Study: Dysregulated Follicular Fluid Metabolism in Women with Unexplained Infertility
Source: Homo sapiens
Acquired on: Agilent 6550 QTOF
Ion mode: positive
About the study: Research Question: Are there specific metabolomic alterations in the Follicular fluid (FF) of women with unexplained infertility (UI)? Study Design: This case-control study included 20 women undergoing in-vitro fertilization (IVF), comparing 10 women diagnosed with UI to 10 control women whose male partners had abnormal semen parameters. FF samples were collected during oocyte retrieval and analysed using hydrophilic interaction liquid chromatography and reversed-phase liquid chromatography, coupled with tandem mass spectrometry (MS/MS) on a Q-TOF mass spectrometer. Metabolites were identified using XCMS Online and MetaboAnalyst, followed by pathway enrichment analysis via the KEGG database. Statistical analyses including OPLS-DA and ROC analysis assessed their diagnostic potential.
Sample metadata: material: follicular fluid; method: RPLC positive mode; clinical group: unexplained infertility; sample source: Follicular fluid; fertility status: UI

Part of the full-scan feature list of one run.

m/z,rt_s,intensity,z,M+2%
281.1897,324,3.6e3,-,-
233.1134,324,3.1e3,-,-
128.1049,324,3.0e3,-,-
392.2575,324,2.4e3,-,-
477.3014,324,2.2e3,-,-
402.2315,324,1.9e3,-,-
414.2415,324,1.8e3,-,-
307.1504,324,1.7e3,-,-
229.1175,324,1.6e3,-,-
279.1535,324,1.6e3,-,-
384.3039,324,1.5e3,-,-
184.1300,324,1.5e3,-,-
351.1745,324,1.4e3,-,-
210.1421,324,1.3e3,-,-
250.7989,324,1.2e3,-,-
108.0460,324,9.9e2,-,-
190.8447,324,9.0e2,-,-
305.2066,329,9.6e3,1,-
149.0932,329,7.7e3,-,-
121.0987,329,7.6e3,-,-
226.1762,329,5.5e3,-,-
216.1193,329,4.2e3,-,-
198.1816,329,2.4e3,-,-
352.2063,329,2.3e3,-,-
304.1732,329,2.1e3,-,-
183.0975,329,2.0e3,-,-
281.1685,329,2.0e3,-,-
214.1762,329,1.8e3,-,-
183.1122,329,1.4e3,-,-
299.1809,329,1.4e3,-,-
203.1390,329,1.3e3,-,-
229.0933,329,1.1e3,-,-
131.0670,329,1.1e3,-,-
154.1213,329,1.1e3,-,-
217.0810,329,1.1e3,-,-
327.1961,333,1.0e4,1,-
167.1035,333,9.9e3,-,-
328.2270,333,7.2e3,-,-
214.1039,333,5.0e3,-,-
205.1188,333,3.3e3,-,-
208.1648,333,1.8e3,-,-
215.1036,333,1.5e3,-,-
325.1948,333,1.5e3,-,-
431.0898,333,1.2e3,-,-
303.2271,333,1.1e3,-,-
152.0235,337,9.1e3,-,-
163.0295,337,8.6e3,-,-
424.2985,337,8.5e3,-,-
278.2066,337,7.1e3,-,-
533.2984,337,6.0e3,1,-
309.1257,337,4.8e3,-,-
332.2019,337,4.4e3,-,-
275.1241,337,4.1e3,-,-
287.1423,337,2.9e3,-,-
183.0771,337,2.7e3,-,-
154.0207,337,2.7e3,-,-
227.1238,337,2.6e3,-,-
192.1352,337,2.2e3,-,-
203.0488,337,2.1e3,-,-
230.0692,337,1.9e3,-,-
149.1297,337,1.9e3,-,-
196.1356,337,1.3e3,-,-
137.0934,341,1.0e4,-,-
257.1338,341,9.8e3,1,-
300.2122,341,9.8e3,1,-
169.1189,341,9.6e3,-,-
299.2141,341,7.1e3,-,-
153.0667,341,6.9e3,-,-
347.1613,341,6.9e3,-,-
165.0438,341,6.3e3,-,-
189.0427,341,6.1e3,-,-
197.1133,341,5.9e3,-,-
319.2214,341,5.3e3,1,-
474.2268,341,5.1e3,-,-
165.0877,341,4.4e3,-,-
149.0576,341,4.2e3,-,-
306.1866,341,3.9e3,-,-
331.1673,341,3.3e3,-,-
167.0048,341,3.0e3,-,-
168.1360,341,2.2e3,-,-
137.1297,341,2.0e3,-,-
142.0746,341,1.3e3,-,-
385.3113,346,9.5e3,-,-
322.2433,346,8.6e3,-,-
229.1394,346,6.5e3,-,-
363.1936,346,6.1e3,-,-
237.1447,346,3.7e3,-,-
300.1761,346,3.5e3,-,-
461.1005,346,2.3e3,-,-
505.3037,346,2.2e3,-,-
250.0819,346,1.8e3,-,-
173.0473,346,1.7e3,-,-
249.1435,346,1.5e3,-,-
291.1177,346,1.4e3,-,-
310.7553,346,1.4e3,-,-
171.1458,349,7.3e3,-,-
331.2041,349,7.0e3,-,-
228.1914,349,4.9e3,-,-
172.1663,349,4.7e3,-,-
499.3303,349,4.3e3,-,-
476.2537,349,4.2e3,1,-
139.1095,349,4.2e3,-,-
120.0541,349,3.6e3,-,-
290.2273,349,3.6e3,-,-
147.0615,349,2.7e3,-,-
180.1028,349,1.8e3,-,-
271.1734,349,1.8e3,-,-
409.2136,349,1.3e3,-,-
101.0581,349,1.2e3,-,-
377.2086,353,9.2e3,-,-
218.1501,353,9.1e3,-,-
371.2226,353,8.2e3,-,-
281.0973,353,7.8e3,-,-
345.2318,353,5.7e3,-,-
336.1640,353,5.6e3,-,-
250.1695,353,5.5e3,2,-
329.1081,353,5.4e3,-,-
464.1844,353,4.7e3,1,-
425.1306,353,4.6e3,-,-
621.3418,353,3.8e3,-,-
385.3341,353,3.3e3,-,-
184.1664,353,3.2e3,-,-
183.1343,353,3.2e3,-,-
297.1955,353,2.5e3,-,-
135.0449,353,2.4e3,-,-
144.0782,353,2.4e3,-,-
173.0926,353,2.3e3,-,-
158.0700,353,2.0e3,-,-
274.1952,353,2.0e3,-,-
185.0922,353,1.9e3,-,-
219.0981,353,1.8e3,-,-
541.3395,353,1.5e3,-,-
390.2770,353,1.5e3,-,-
472.2666,353,1.4e3,-,-
144.0552,353,1.2e3,-,-
104.0595,353,1.2e3,-,-
173.9963,353,1.2e3,-,-
343.2149,353,1.1e3,-,-
324.1738,353,1.1e3,-,-
239.0776,355,8.2e3,-,-
103.0524,355,7.6e3,-,-
191.1029,355,7.2e3,-,-
193.1340,355,6.8e3,-,-
369.1639,355,6.0e3,1,-
466.2153,355,5.7e3,1,-
253.0938,355,4.8e3,-,-
458.2278,355,4.6e3,1,-
501.3450,355,4.2e3,-,-
202.1038,355,3.8e3,-,-
153.1244,355,3.5e3,-,-
211.0831,355,3.3e3,-,-
375.1951,355,2.9e3,-,-
444.2340,355,2.8e3,-,-
207.1344,355,2.7e3,-,-
246.0727,355,2.7e3,-,-
203.1038,355,2.6e3,-,-
253.1386,355,2.6e3,-,-
183.0820,355,2.3e3,-,-
413.1712,355,2.2e3,-,-
294.1858,355,2.1e3,-,-
153.0518,355,2.1e3,-,-
147.0770,355,2.0e3,-,-
294.1720,355,1.8e3,-,-
263.0865,355,1.8e3,-,-
214.0469,355,1.7e3,-,-
378.1606,355,1.7e3,-,-
267.1527,355,1.6e3,-,-
429.2423,355,1.4e3,-,-
302.1335,355,1.3e3,-,-
189.0881,355,1.2e3,-,-
369.0994,360,8.0e3,1,-
177.0855,360,7.7e3,-,-
359.1997,360,6.1e3,-,-
318.1858,360,5.7e3,-,-
186.1814,360,5.0e3,-,-
165.1241,360,4.1e3,-,-
536.2040,360,3.9e3,-,-
386.2366,360,3.5e3,-,-
196.1001,360,2.5e3,-,-
370.2410,360,2.3e3,-,-
140.0530,360,1.9e3,-,-
170.0566,360,1.8e3,-,-
330.1860,360,1.6e3,-,-
366.7149,360,1.6e3,-,-
349.1315,360,1.4e3,-,-
376.2623,360,1.4e3,-,-
207.0978,360,1.4e3,-,-
190.9284,360,1.4e3,-,-
241.1395,364,9.8e3,1,-
163.0721,364,9.5e3,-,-
386.2671,364,7.8e3,-,-
391.2239,364,7.5e3,-,-
414.2057,364,4.8e3,-,-
320.2184,364,3.3e3,-,-
225.1457,364,2.9e3,-,-
167.1397,364,2.4e3,-,-
283.1451,364,2.0e3,-,-
142.1199,364,2.0e3,-,-
210.1499,364,1.8e3,-,-
474.2951,364,1.7e3,-,-
145.0638,364,1.7e3,-,-
301.1602,367,6.9e3,1,-
402.2668,367,6.2e3,-,-
173.0715,367,5.7e3,-,-
159.0860,367,4.3e3,-,-
105.0319,367,3.9e3,-,-
400.2506,367,3.8e3,-,-
442.2369,367,3.8e3,-,-
239.1594,367,2.4e3,-,-
181.0806,367,1.6e3,-,-
374.2473,367,1.5e3,-,-
139.0484,367,1.4e3,-,-
249.0533,367,1.3e3,-,-
416.2782,373,8.7e3,1,-
358.2521,373,7.8e3,1,-
302.2271,373,7.8e3,-,-
483.2992,373,7.6e3,1,-
197.0938,373,7.2e3,1,-
421.2346,373,4.6e3,-,-
191.0822,373,3.9e3,-,-
338.2276,373,3.6e3,-,-
163.1091,373,2.9e3,-,-
319.1838,373,2.3e3,-,-
263.1587,373,2.1e3,-,-
489.3090,373,1.8e3,-,-
490.2366,373,1.6e3,-,-
164.9263,373,1.5e3,-,-
299.1352,373,1.4e3,-,-
434.3032,373,1.2e3,-,-
140.1048,376,9.3e3,-,-
367.2625,376,7.7e3,-,-
243.0984,376,4.8e3,-,-
420.2314,376,4.4e3,-,-
352.2066,376,4.4e3,-,-
113.0576,376,4.4e3,-,-
136.1100,376,4.2e3,-,-
197.1497,376,3.4e3,-,-
329.1305,376,3.1e3,-,-
179.1395,376,3.0e3,-,-
237.1802,376,2.7e3,-,-
149.1050,376,2.7e3,-,-
165.0663,376,2.7e3,-,-
177.0291,376,2.7e3,-,-
565.3532,376,2.7e3,-,-
154.1208,376,2.2e3,-,-
255.1900,376,1.9e3,-,-
124.0374,376,1.9e3,-,-
376.0953,376,1.9e3,-,-
442.3087,376,1.8e3,-,-
291.1536,376,1.7e3,-,-
401.1536,376,1.7e3,-,-
141.0497,376,1.6e3,-,-
112.0811,376,1.6e3,-,-
176.0312,376,1.6e3,-,-
685.3813,376,1.5e3,-,-
225.1812,376,1.4e3,-,-
430.2939,380,6.8e3,-,-
629.3916,380,4.6e3,-,-
643.3715,380,2.8e3,-,-
202.2128,380,2.7e3,-,-
181.1557,380,2.3e3,-,-
247.1642,380,1.9e3,-,-
247.1371,380,1.8e3,-,-
219.1331,380,1.8e3,-,-
215.1030,380,1.8e3,-,-
135.0515,380,1.7e3,-,-
199.9972,380,1.6e3,-,-
344.2059,380,1.5e3,-,-
354.2223,380,1.5e3,-,-
491.2501,383,1.0e4,1,-
425.1502,383,8.8e3,1,-
167.0790,383,6.9e3,-,-
296.2156,383,5.7e3,-,-
543.0300,383,4.9e3,-,-
446.2921,383,4.5e3,-,-
217.1179,383,3.7e3,-,-
265.1030,383,3.6e3,-,-
200.1971,383,3.2e3,-,-
257.1121,383,3.2e3,-,-
184.0248,383,3.2e3,-,-
322.1944,383,2.6e3,-,-
223.1650,383,2.5e3,-,-
293.1046,383,2.2e3,-,-
161.0564,383,1.8e3,-,-
108.0659,383,1.8e3,-,-
375.1789,383,1.7e3,-,-
189.1241,383,1.7e3,-,-
259.1276,383,1.5e3,-,-
502.2950,389,5.8e3,-,-
403.1692,389,5.7e3,-,-
443.2834,389,5.0e3,-,-
385.1586,389,4.4e3,-,-
439.2259,389,3.5e3,-,-
384.2681,389,3.4e3,-,-
362.2497,389,3.3e3,-,-
457.2363,389,2.9e3,-,-
336.2135,389,2.6e3,-,-
150.1252,389,2.5e3,-,-
490.1997,389,2.5e3,-,-
357.2514,389,2.4e3,-,-
196.1672,389,1.9e3,-,-
187.1082,389,1.8e3,-,-
285.1771,389,1.7e3,-,-
151.1454,389,1.6e3,-,-
108.0473,389,1.5e3,-,-
189.9878,389,1.4e3,-,-
474.2397,392,3.9e3,-,-
429.1845,392,3.8e3,-,-
269.1879,392,3.8e3,-,-
193.1336,392,3.4e3,-,-
267.1916,392,3.0e3,-,-
101.0940,392,2.4e3,-,-
201.1232,392,2.2e3,-,-
283.1844,392,2.0e3,-,-
197.1280,392,1.9e3,-,-
420.1960,392,1.8e3,-,-
377.1864,392,1.8e3,-,-
564.3027,392,1.7e3,-,-
217.1587,392,1.7e3,-,-
365.2134,392,1.7e3,-,-
414.1354,392,1.6e3,-,-
371.1923,392,1.6e3,-,-
376.2788,397,1.0e4,1,-
295.1998,397,9.1e3,-,-
635.3579,397,9.0e3,1,35
209.1493,397,8.9e3,-,-
474.3194,397,6.4e3,-,-
469.3200,397,5.7e3,1,-
330.2212,397,4.1e3,-,-
255.1563,397,4.0e3,-,-
191.1396,397,3.8e3,-,-
493.2636,397,3.6e3,-,-
378.2933,397,3.2e3,-,-
428.2820,397,2.4e3,-,-
473.2154,397,2.2e3,-,-
376.9988,397,2.2e3,-,-
661.4371,397,2.0e3,-,-
213.1595,397,2.0e3,-,-
211.1419,397,2.0e3,-,-
583.3141,397,1.9e3,-,-
226.2129,397,1.9e3,-,-
203.1395,397,1.7e3,-,-
199.1441,397,1.6e3,-,-
390.2590,397,1.5e3,-,-
345.2342,397,1.5e3,-,-
339.1714,397,1.4e3,-,-
146.0589,397,1.3e3,-,-
287.1978,400,9.2e3,-,-
340.2446,400,8.3e3,1,-
325.2246,400,5.4e3,-,-
360.2682,400,4.7e3,-,-
221.1132,400,3.5e3,-,-
353.2075,400,3.3e3,-,-
291.1901,400,3.2e3,-,-
211.1650,400,2.9e3,-,-
182.1508,400,2.9e3,-,-
471.0882,400,2.8e3,-,-
371.2694,400,2.7e3,-,-
419.2283,400,2.4e3,-,-
482.1167,400,2.3e3,-,-
488.2946,400,2.3e3,-,-
195.1725,400,2.2e3,-,-
243.1313,400,2.1e3,-,-
400.2793,400,1.9e3,-,-
523.1959,400,1.7e3,-,-
183.1134,400,1.5e3,-,-
529.0460,400,1.5e3,-,-
413.1306,403,7.8e3,-,-
278.1809,403,5.2e3,2,-
463.2945,403,4.6e3,-,-
442.3297,403,4.6e3,-,-
504.3299,403,4.4e3,-,-
555.3558,403,4.3e3,1,-
272.1240,403,4.1e3,-,-
244.2230,403,4.1e3,-,-
373.1716,403,3.9e3,-,-
768.5263,403,3.1e3,-,-
488.3342,403,3.1e3,-,-
567.3552,403,2.9e3,-,-
425.3020,403,2.6e3,-,-
256.8469,403,2.6e3,3,-
278.2055,403,2.3e3,-,-
436.2446,403,2.2e3,-,-
370.2528,403,1.9e3,-,-
622.3066,403,1.8e3,-,-
135.0479,403,1.8e3,-,-
279.1908,403,1.7e3,-,-
163.1450,403,1.6e3,-,-
189.9680,403,1.6e3,-,-
183.0782,403,1.5e3,-,-
293.1709,408,5.1e3,-,-
362.7543,408,3.6e3,2,-
325.1960,408,3.2e3,-,-
205.1548,408,2.3e3,-,-
191.1755,408,1.6e3,-,-
137.0214,408,1.6e3,-,-
588.4004,411,9.9e3,-,-
277.1758,411,8.8e3,-,-
350.1674,411,8.4e3,1,31
386.2822,411,7.2e3,-,-
